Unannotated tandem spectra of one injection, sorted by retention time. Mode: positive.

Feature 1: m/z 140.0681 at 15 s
tall (> 50 %)	82.945; 80.948; 140.068
medium (10–50 %)	74.097
short (≤ 10 %)	114.089

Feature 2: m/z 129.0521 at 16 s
tall (> 50 %)	129.052
medium (10–50 %)	112.099
short (≤ 10 %)	71.049; 84.081

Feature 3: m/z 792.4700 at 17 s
tall (> 50 %)	80.948; 256.821
medium (10–50 %)	82.945; 198.862; 254.823; 196.865; 258.818; 96.922; 138.906; 200.859; 432.691
short (≤ 10 %)	374.735; 372.738; 206.894

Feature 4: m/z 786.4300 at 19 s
tall (> 50 %)	80.948
medium (10–50 %)	82.945; 256.820; 258.817; 198.862; 200.859; 254.824; 196.865; 260.815; 316.777; 434.691; 374.736
short (≤ 10 %)	138.906; 140.903

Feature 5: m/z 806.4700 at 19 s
tall (> 50 %)	80.948
medium (10–50 %)	96.922; 244.870; 302.826; 98.919; 82.945
short (≤ 10 %)	465.421; 444.891; 256.821; 151.114; 89.076; 97.865; 58.070

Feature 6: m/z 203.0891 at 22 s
tall (> 50 %)	203.089
medium (10–50 %)	82.945
short (≤ 10 %)	102.091; 171.062; 86.024

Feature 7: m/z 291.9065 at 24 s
tall (> 50 %)	268.891
medium (10–50 %)	164.930; 250.880
short (≤ 10 %)	82.945; 80.948; 188.925; 286.903

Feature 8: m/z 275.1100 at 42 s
tall (> 50 %)	275.110
medium (10–50 %)	252.918; 172.952; 270.929
short (≤ 10 %)	190.963; 211.941; 154.942; 239.016; 120.092; 81.998; 64.933

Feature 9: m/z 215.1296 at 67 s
tall (> 50 %)	215.129
medium (10–50 %)	84.960; 134.904; 176.938
short (≤ 10 %)	192.922; 74.097; 102.970; 204.933; 144.946; 194.949; 141.001; 186.920; 88.949; 105.100

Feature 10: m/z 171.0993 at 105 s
tall (> 50 %)	149.941; 148.977
medium (10–50 %)	90.903; 131.930; 125.961; 167.951; 154.942; 130.966
short (≤ 10 %)	107.951; 150.014; 108.914; 131.974; 89.940; 113.964

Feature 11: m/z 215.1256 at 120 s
tall (> 50 %)	215.126
medium (10–50 %)	84.960; 176.938; 134.904
short (≤ 10 %)	157.026; 204.933; 74.097; 186.920; 158.927; 102.971; 210.935; 120.981; 194.949; 116.052

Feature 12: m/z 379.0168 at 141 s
tall (> 50 %)	351.021; 196.017
medium (10–50 %)	140.017; 228.007; 379.018; 224.012; 303.054
short (≤ 10 %)	287.061; 179.986; 156.012; 335.028; 108.045; 369.032; 58.052

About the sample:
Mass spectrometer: Q Exactive
Study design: Reference standards of bile acids and related lipids were analysed by LC-MS/MS to build a spectral library. Runs are individual standards, standard mixes, blanks and washes, so no biological comparison is designed.
Run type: standard
Method: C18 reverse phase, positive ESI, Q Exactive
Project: ONR Primary Bile acids
Tags: GNPS, Metabolomics, Bile acids
